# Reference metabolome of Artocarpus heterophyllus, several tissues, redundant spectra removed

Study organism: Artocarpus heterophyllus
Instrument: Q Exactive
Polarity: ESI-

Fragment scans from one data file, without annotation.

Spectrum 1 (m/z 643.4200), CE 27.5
71.0125:10 93.0334:7 165.0162:3 171.1015:4 173.0444:3 193.0842:9 209.0794:3 211.1334:8 212.1359:3 222.0869:35 223.0949:23 236.1028:29 254.0760:3 262.1189:12 291.1971:5 309.2071:28 310.2097:4 311.2232:9 313.1793:15 331.1892:100 332.1920:10 534.3039:4

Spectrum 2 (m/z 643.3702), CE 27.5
59.0125:10 71.0126:7 85.0283:4 89.0233:3 93.0335:3 96.9588:8 101.0232:3 107.0490:3 122.0363:54 125.0233:4 135.0438:8 136.0523:10 137.0231:4 149.0598:3 150.0676:4 151.0755:63 152.0789:3 329.2334:31 463.3058:11 481.3152:45 482.3200:6 643.3704:100

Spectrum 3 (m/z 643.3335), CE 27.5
59.0125:8 71.0126:8 83.0489:4 85.0285:3 89.0232:4 96.9587:8 101.0232:5 139.0390:4 163.1124:4 169.1228:7 191.0553:19 197.1177:100 198.1210:5 201.1125:5 209.1177:94 210.1212:5 223.1336:5 227.1285:14 235.0822:4 253.0928:12 433.2066:3 451.2123:6

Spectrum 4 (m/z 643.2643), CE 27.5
59.0125:6 71.0125:4 78.9579:9 79.9561:3 96.9589:100 96.9681:15 101.0234:2 197.1177:26 209.1178:20 227.1288:7 253.0921:3 309.1018:3 309.2071:2 351.0611:3

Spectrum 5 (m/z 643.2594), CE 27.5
59.0125:25 71.0126:6 73.0280:4 83.0124:5 96.9590:12 123.0440:16 137.0234:44 151.0392:46 152.0470:40 165.0182:8 167.0705:8 178.0264:7 193.0503:7 195.0294:7 196.0370:100 211.0606:28 227.1283:7 373.1143:7 400.0992:4 415.1239:19 625.2504:10 643.2622:86

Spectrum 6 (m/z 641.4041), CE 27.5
59.0126:5 69.0334:2 71.0125:4 111.0804:9 151.1119:2 169.1221:4 183.1383:7 197.1176:29 211.1334:100 212.1367:6 219.0999:21 225.1124:2 233.1154:9 253.0929:5 263.2018:3 291.1971:5 309.2071:41 310.2105:4 331.1898:10 375.1785:2 447.2227:3 641.3979:6

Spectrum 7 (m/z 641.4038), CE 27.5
71.0126:9 125.9924:2 141.0908:4 165.0160:5 193.0840:10 209.0788:4 211.1331:5 221.0789:2 222.0869:67 223.0945:35 254.0764:5 309.2072:8 313.1781:2 331.1889:100 332.1926:10 532.2900:4

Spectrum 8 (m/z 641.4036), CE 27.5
59.0125:5 61.9870:5 71.0126:5 111.0804:17 147.1167:7 165.1277:5 169.1226:10 183.1382:5 197.1177:92 211.1334:92 212.1366:6 215.1047:9 219.1001:5 233.1155:99 234.1186:6 263.2015:5 291.1969:19 309.2071:100 310.2101:9 331.1892:9 445.2448:5 641.4091:9

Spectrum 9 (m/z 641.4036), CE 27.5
59.0126:5 71.0126:3 97.0283:12 111.0439:4 183.1385:3 195.1385:3 211.1334:51 212.1372:3 221.1176:3 247.2066:4 261.1113:5 262.1185:100 263.1207:7 291.1967:58 292.1995:4 309.2072:55 310.2118:5 331.1891:61 332.1922:5 387.2544:4 405.2644:8 572.3222:3

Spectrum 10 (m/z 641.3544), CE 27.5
183.1384:6 211.1334:100 212.1368:6 253.0925:4 309.2064:3 331.1525:2 447.2239:4

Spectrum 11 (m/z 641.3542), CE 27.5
183.1383:6 193.0840:4 211.1334:100 212.1369:6 253.0929:4 447.2235:4

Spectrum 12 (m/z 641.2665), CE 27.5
59.0125:84 71.0125:35 73.0282:13 85.0281:18 89.0232:26 99.0803:11 101.0235:21 113.0233:11 119.0338:11 125.0234:13 145.0862:35 161.0446:9 171.1017:9 181.1223:10 191.0554:72 207.1020:14 225.1130:24 243.1232:18 307.1398:100 397.1351:9 407.0764:9 641.2639:43

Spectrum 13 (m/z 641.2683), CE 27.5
59.0125:38 71.0126:100 73.0282:11 85.0283:12 89.0232:22 101.0232:28 109.0649:13 113.0232:13 171.1019:56 172.1051:16 201.1127:23 207.1020:26 211.1337:63 225.1130:42 235.0823:12 249.1496:15 397.1347:13 404.2517:15 405.2547:16 415.1458:14 622.3300:12 623.3375:44

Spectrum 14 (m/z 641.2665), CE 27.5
59.0125:84 71.0125:35 73.0282:13 85.0281:18 89.0232:26 99.0803:11 101.0235:21 113.0233:11 119.0338:11 125.0234:13 145.0862:35 161.0446:9 171.1017:9 181.1223:10 191.0554:72 207.1020:14 225.1130:24 243.1232:18 307.1398:100 397.1351:9 407.0764:9 641.2639:43

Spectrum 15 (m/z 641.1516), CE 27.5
57.0332:4 59.0125:3 71.0127:3 85.0283:9 87.0075:3 93.0333:4 109.0285:3 125.0234:36 127.0392:3 133.0284:2 135.0440:2 137.0234:2 161.0236:11 191.0554:100 192.0596:4 269.0457:2 287.0558:4 297.0406:25 353.0880:9 423.1073:3 449.0876:9 641.1528:22

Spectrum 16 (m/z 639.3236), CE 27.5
59.0125:38 71.0125:77 73.0283:5 83.0489:5 85.0285:5 89.0232:9 97.0283:8 101.0231:11 109.0648:41 113.0235:6 161.0452:4 163.1119:21 171.1017:12 181.1225:6 201.1123:6 207.1019:100 208.1066:5 225.1127:62 226.1155:4 253.0926:26 461.2051:22 462.2087:7

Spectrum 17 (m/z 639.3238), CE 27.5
59.0126:5 71.0127:2 75.0075:2 87.0440:4 185.1175:3 215.1288:5 243.1599:2 345.2271:3 373.2598:9 389.2540:4 390.2588:2 391.2701:100 392.2735:10 433.2792:2

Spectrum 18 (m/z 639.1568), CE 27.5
59.0125:8 71.0126:4 73.0283:2 95.0127:3 121.0284:2 123.0076:9 124.0156:16 125.0235:24 137.0233:2 149.9949:33 151.0025:3 168.0056:56 169.0115:3 303.1970:2 445.0987:3 487.1093:100 488.1126:9

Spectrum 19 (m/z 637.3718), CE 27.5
59.0123:7 83.0126:12 97.0649:13 123.0440:10 125.0962:17 137.0960:8 163.1121:17 165.1274:7 175.0737:6 185.1176:13 191.1066:6 191.1436:15 207.1024:12 209.1177:75 225.1127:8 231.0999:76 245.1912:25 289.1810:100 290.1850:8 307.1913:62 317.1722:11 329.1736:29

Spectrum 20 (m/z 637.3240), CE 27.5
59.0125:27 71.0125:19 85.0281:6 87.0076:6 89.0231:7 101.0232:11 113.0231:6 125.0963:15 185.1171:6 187.1482:6 207.1022:10 209.1175:16 213.1282:9 231.1385:19 235.0817:6 339.2329:5 383.2228:21 401.2335:21 419.2449:6 619.3124:100 620.3170:18 637.3232:33

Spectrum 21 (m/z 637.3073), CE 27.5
59.0125:39 71.0126:70 73.0281:5 89.0232:8 97.0283:6 101.0233:11 109.0648:34 113.0232:6 163.1118:19 171.1019:11 181.1229:7 201.1120:6 207.1021:100 208.1054:5 209.1171:6 225.1127:60 253.0925:22 383.2232:6 401.2339:12 461.2024:21 462.2095:7 619.3134:8

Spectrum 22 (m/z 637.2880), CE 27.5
59.0126:6 71.0126:6 78.9578:8 78.9844:5 79.9560:8 80.9639:47 85.0285:2 94.9797:13 122.9748:4 125.0235:4 134.9749:3 148.9906:4 152.9850:3 152.9953:4 164.9856:9 171.0054:4 206.9964:2 225.0071:17 255.2327:3 299.0444:8 555.2845:100 556.2875:13

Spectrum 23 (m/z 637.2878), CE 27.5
59.0125:3 71.0125:6 78.9577:6 78.9845:5 79.9561:6 80.9639:53 87.0071:3 94.9796:12 106.9795:3 122.9748:2 125.0231:3 134.9749:6 148.9905:5 152.9846:4 152.9950:4 164.9852:9 171.0054:3 206.9960:3 225.0069:16 299.0443:10 555.2838:100 556.2873:15

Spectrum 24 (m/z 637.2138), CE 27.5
59.0125:13 71.0126:10 89.0231:7 96.9589:6 99.0075:4 101.0234:4 113.0235:4 135.0443:4 137.0237:6 139.0027:12 139.0390:4 162.0312:4 203.0346:5 218.0583:6 355.0827:4 358.1054:16 373.1295:30 374.1318:4 403.1023:5 403.1499:5 433.1504:100 434.1533:10

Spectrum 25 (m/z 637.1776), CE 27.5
59.0125:19 71.0125:11 73.0282:4 81.0333:13 89.0233:6 93.0333:7 96.9587:5 99.0076:6 101.0232:4 107.0125:5 108.0205:5 113.0234:7 123.0075:5 125.0233:5 151.0027:16 191.0553:6 242.0580:62 243.0635:11 257.0817:100 258.0855:8 551.1756:14 593.1872:20

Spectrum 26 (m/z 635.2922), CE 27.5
59.0125:100 71.0125:49 73.0283:30 85.0282:16 89.0232:41 96.9589:50 99.0076:90 101.0232:18 113.0232:28 125.0230:7 131.0338:10 135.0441:11 149.0447:35 161.0448:9 191.0556:37 203.0559:9 233.0660:9 387.2377:11 417.2486:7 531.2792:28 549.2904:33 591.2985:32

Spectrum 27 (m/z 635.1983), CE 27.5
59.0125:7 71.0125:4 99.0077:3 101.0232:2 113.0233:4 119.0492:100 120.0525:3 255.1026:33 256.1063:2 549.1977:8 591.2079:13

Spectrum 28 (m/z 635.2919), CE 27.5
57.0332:2 59.0125:10 71.0126:4 73.0283:4 85.0283:3 89.0232:2 96.9588:3 97.0648:2 101.0233:4 113.0234:2 125.0963:3 135.0440:3 171.1020:5 281.1756:6 327.2176:3 369.2284:8 387.2388:100 388.2428:9 591.2985:6

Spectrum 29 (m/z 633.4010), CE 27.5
57.0331:5 79.9055:5 101.8586:4 111.0804:12 119.0342:6 123.0808:7 125.0962:23 137.0963:7 153.0912:7 171.1016:19 199.1323:10 201.1123:58 213.1124:37 227.1286:7 289.1817:45 307.1914:100 308.1938:10 325.2023:95 326.2050:9 414.2246:5 427.4413:6 576.1212:6

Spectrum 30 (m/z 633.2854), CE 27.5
93.0334:18 119.0492:100 120.0526:3 189.0914:23 203.1072:23 215.1079:2 265.0872:6 309.1498:17 309.2071:3 323.1290:14 513.2308:3 633.2862:18

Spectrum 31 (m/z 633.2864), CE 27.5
93.0333:17 119.0492:100 120.0525:3 133.0285:3 189.0914:20 203.1071:22 265.0870:7 309.1496:16 323.1288:13 513.2314:3 633.2854:20

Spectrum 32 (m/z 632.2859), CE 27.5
58.0285:5 59.0125:5 74.0235:14 86.0235:4 96.9589:5 99.0551:11 105.0335:3 119.0491:16 128.0343:32 143.0453:44 146.0453:4 160.0066:14 177.0329:4 179.0455:9 210.0878:9 219.0662:5 254.0782:11 272.0887:22 288.0658:7 306.0765:100 307.0794:5 339.1236:32

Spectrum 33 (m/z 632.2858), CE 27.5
58.0285:6 74.0235:12 86.0235:5 87.0552:3 99.0552:11 127.0503:2 128.0343:29 135.0550:3 141.0662:3 143.0452:39 146.0448:4 153.0661:3 160.0065:11 167.0449:2 177.0332:4 179.0455:8 210.0878:8 254.0781:10 272.0889:18 288.0656:7 306.0764:100 307.0792:6

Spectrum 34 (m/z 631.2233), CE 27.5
57.0332:43 59.0125:12 71.0126:14 73.0282:10 96.9588:9 99.0076:17 99.0440:5 101.0232:20 113.0234:8 135.0442:5 161.0448:5 163.0392:55 178.0627:73 193.0863:100 257.1292:8 301.1194:7 487.1822:77 488.1852:7 529.1925:32 530.1925:5 569.2253:5 631.2241:9

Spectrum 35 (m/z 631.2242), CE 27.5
57.0332:39 59.0125:15 71.0126:13 73.0283:8 85.0283:5 96.9590:9 99.0076:18 99.0438:7 101.0232:19 113.0233:8 125.0236:6 135.0441:7 163.0392:51 178.0628:72 193.0863:100 194.0902:5 306.0762:8 487.1824:75 488.1852:8 529.1927:25 569.2289:5 631.2184:5

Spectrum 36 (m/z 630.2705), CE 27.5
58.0285:5 59.0126:3 74.0234:12 86.0235:5 87.0552:3 99.0552:12 128.0343:31 135.0553:2 141.0661:3 143.0453:43 146.0453:3 153.0660:3 160.0065:10 167.0454:3 177.0330:4 179.0455:8 210.0879:8 254.0778:11 272.0888:17 288.0659:8 306.0765:100 307.0794:5

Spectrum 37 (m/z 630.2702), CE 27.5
58.0285:6 74.0235:13 86.0235:5 87.0552:4 99.0551:12 128.0343:33 135.0553:3 141.0662:2 143.0453:41 146.0450:3 153.0659:3 160.0065:12 167.0452:3 177.0329:5 179.0455:8 210.0877:7 254.0780:10 272.0888:23 288.0659:7 306.0764:100 307.0791:6

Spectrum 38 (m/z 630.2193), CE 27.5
59.0125:6 71.0125:13 73.0281:5 85.0283:4 89.0233:4 94.0286:4 99.0076:10 101.0232:6 108.0205:36 113.0233:5 161.0446:6 171.0443:8 172.0521:4 191.0550:2 199.0395:5 200.0472:41 201.0504:2 241.0868:2 336.1241:100 337.1271:10 630.2194:16

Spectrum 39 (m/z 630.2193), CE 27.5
59.0125:5 71.0126:5 89.0231:3 99.0076:8 101.0233:5 108.0205:53 110.0236:2 113.0234:2 157.0648:2 161.0448:2 185.0601:100 186.0634:6 191.0555:3 211.1342:2 336.1240:11 630.2209:6

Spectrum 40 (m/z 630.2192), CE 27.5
59.0125:5 71.0125:11 73.0282:5 85.0282:3 89.0232:4 94.0286:2 99.0076:15 101.0232:9 108.0205:12 113.0234:4 161.0446:3 183.0444:7 191.0554:4 199.0395:2 200.0473:76 201.0506:5 293.0877:2 336.1241:100 337.1316:9 630.2184:10

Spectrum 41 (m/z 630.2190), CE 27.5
59.0125:3 71.0126:4 89.0231:2 99.0076:7 101.0232:4 108.0205:56 109.0158:3 113.0233:2 150.0551:3 157.0649:2 185.0601:100 186.0633:6 191.0553:2 336.1241:14 630.2192:5

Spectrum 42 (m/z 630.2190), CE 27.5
59.0125:5 71.0125:9 73.0282:3 89.0231:3 99.0076:9 101.0232:5 108.0205:44 109.0158:24 113.0233:4 143.0339:2 161.0448:2 185.0600:100 186.0635:6 191.0558:3 199.0971:2 211.1332:3 336.1241:39 337.1277:4 630.2191:11

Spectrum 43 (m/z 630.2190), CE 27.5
59.0125:5 71.0126:9 73.0282:3 85.0282:2 89.0232:3 94.0286:9 99.0076:12 101.0232:7 108.0205:11 113.0233:4 161.0446:3 183.0443:5 191.0556:4 200.0472:51 201.0507:3 241.0868:6 336.1240:100 337.1283:10 630.2183:10

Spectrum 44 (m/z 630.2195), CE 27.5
59.0125:7 71.0125:16 73.0282:5 85.0283:4 89.0232:6 99.0076:11 101.0232:7 108.0205:14 113.0234:6 143.0343:2 143.0492:3 161.0447:7 171.0444:14 172.0521:6 191.0555:2 199.0395:7 200.0473:62 201.0508:4 336.1241:100 337.1275:11 630.2188:16

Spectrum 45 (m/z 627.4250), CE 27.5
71.0126:12 125.9924:4 165.0159:6 171.1021:6 193.0835:2 221.0788:5 222.0869:100 223.0901:5 254.0768:11 275.2024:6 276.2048:2 293.2110:7 294.2148:3 311.2223:17 333.2048:90 334.2080:9 516.2932:5 609.3719:2

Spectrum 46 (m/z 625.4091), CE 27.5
59.0125:5 70.0800:6 80.0256:5 83.0489:13 121.1015:12 137.0963:28 139.1117:10 155.1074:10 171.1019:42 193.0842:15 207.1001:8 209.1166:5 233.1156:6 275.2017:34 291.1967:20 293.2127:32 309.2074:36 315.1929:6 319.1892:9 331.1891:100 332.1930:10 607.3661:5

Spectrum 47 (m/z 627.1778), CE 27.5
96.9588:3 108.0205:56 109.0286:9 152.0106:44 153.0186:24 285.0617:100 286.0661:5

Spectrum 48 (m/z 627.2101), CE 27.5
438.1312:2 452.1483:5 481.1496:9 482.1549:2 493.1545:2 495.1678:17 496.1705:4 508.1801:3 509.1858:2 512.1347:1 535.1619:3 536.1703:4 540.1693:4 551.1939:47 552.1969:10 555.1862:2 568.1554:2 572.1564:3 586.1722:3 595.1832:10 596.1877:2 627.2095:100

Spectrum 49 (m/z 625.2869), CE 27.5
57.0332:40 59.0126:11 61.9871:4 71.0126:7 99.0439:9 101.0232:10 125.0234:3 149.0602:3 150.0677:85 163.0756:52 197.1181:3 209.1169:5 275.2010:10 304.1680:4 319.1912:100 320.1951:9 481.2442:85 482.2470:12 523.2546:59 524.2576:8 563.2863:10 625.2852:11

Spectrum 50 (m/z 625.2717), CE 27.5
59.0125:29 71.0125:19 72.9917:3 73.0281:3 85.0283:5 87.0075:3 88.9868:4 89.0232:16 93.0335:3 97.0280:4 101.0232:14 113.0234:8 119.0343:5 125.0233:10 165.1278:10 183.1383:74 184.1415:4 227.1284:11 235.0820:3 397.1351:9 415.1464:5 625.2710:100

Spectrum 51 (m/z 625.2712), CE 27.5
59.0125:19 71.0125:17 83.0490:6 85.0284:4 87.0075:3 89.0232:15 101.0232:14 113.0233:7 119.0339:5 125.0234:6 143.0339:2 161.0444:3 163.1120:5 165.1279:3 179.0563:3 209.1177:100 210.1208:7 227.1285:19 235.0817:5 397.1351:25 398.1396:2 415.1459:19

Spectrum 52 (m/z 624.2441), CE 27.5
58.0285:12 59.0125:9 71.0125:7 74.0235:21 86.0235:9 99.0553:18 120.0115:9 128.0343:51 135.0556:6 137.0239:6 143.0453:64 146.0453:7 160.0064:15 177.0330:6 179.0457:15 210.0876:17 254.0784:20 272.0890:31 288.0657:9 306.0767:100 421.1870:12 564.2167:6

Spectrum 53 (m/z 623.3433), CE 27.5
59.0125:24 71.0126:24 73.0282:6 85.0282:10 87.0075:10 89.0232:12 101.0233:16 113.0231:10 145.0504:7 161.0445:5 235.0822:14 325.2536:6 341.2490:7 343.2618:8 351.2326:4 359.2589:12 369.2436:20 387.2542:62 388.2563:6 405.2644:49 406.2679:6 623.3434:100

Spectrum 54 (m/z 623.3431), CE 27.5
59.0125:25 71.0125:30 73.0281:7 85.0282:10 87.0075:11 89.0232:13 101.0232:19 113.0232:12 145.0494:6 161.0453:6 235.0816:19 275.1649:5 325.2538:10 341.2483:5 343.2641:11 359.2592:16 369.2433:21 387.2541:83 388.2570:8 405.2645:69 406.2675:8 623.3437:100

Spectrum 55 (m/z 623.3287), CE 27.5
57.0331:4 59.0125:18 71.0125:10 73.0282:5 85.0282:3 88.9868:2 89.0231:5 99.0075:5 101.0233:7 113.0236:5 149.0444:2 183.1387:2 185.1174:3 191.0550:3 207.1023:2 357.2653:11 375.2750:100 376.2782:11 389.2900:4 417.2863:5 579.2626:4 579.3384:10

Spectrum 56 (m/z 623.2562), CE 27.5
59.0125:27 71.0126:29 85.0282:10 89.0233:14 97.0284:10 99.0076:21 101.0233:18 113.0232:11 125.0235:11 163.1116:10 175.0392:8 181.1229:22 190.0629:10 205.0864:8 207.1021:62 223.0610:22 225.1128:100 243.1236:37 281.0467:7 389.1606:45 397.1361:11 623.2558:97

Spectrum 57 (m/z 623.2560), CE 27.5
59.0125:72 71.0126:38 73.0284:20 85.0282:12 89.0232:33 99.0076:31 101.0234:22 113.0234:17 119.0341:7 149.0448:9 161.0447:7 191.0557:15 203.0560:7 225.1118:7 243.1597:11 387.2028:12 405.2123:11 419.1726:15 519.2429:9 537.2504:15 579.2653:100 580.2692:11

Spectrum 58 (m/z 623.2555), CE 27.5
59.0126:38 71.0126:18 73.0283:9 85.0285:3 89.0232:11 99.0077:10 101.0232:9 113.0231:9 119.0338:3 153.0912:2 161.0442:3 191.0553:4 225.1496:5 243.1601:19 306.0778:3 387.2038:15 405.2149:5 447.2237:9 519.2485:10 537.2542:19 579.2660:100 580.2715:15

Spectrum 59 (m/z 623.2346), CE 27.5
59.0125:10 71.0126:5 137.0235:5 151.0390:5 163.0387:5 175.0392:16 176.0466:5 180.0420:10 188.0475:4 189.0550:6 190.0628:20 191.0705:14 193.0499:9 194.0578:8 205.0864:17 207.0656:7 208.0734:11 389.1607:100 390.1645:10 419.1759:5 563.2133:14 581.2233:7

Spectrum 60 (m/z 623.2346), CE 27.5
59.0125:100 71.0125:64 73.0282:48 83.0125:16 85.0283:17 89.0233:22 96.9589:9 101.0232:55 113.0234:34 119.0342:9 125.0236:10 161.0455:11 205.0497:9 207.1029:11 219.0654:10 225.1131:9 235.0976:11 341.1016:10 389.1589:12 401.1604:80 519.3165:9 563.2133:13
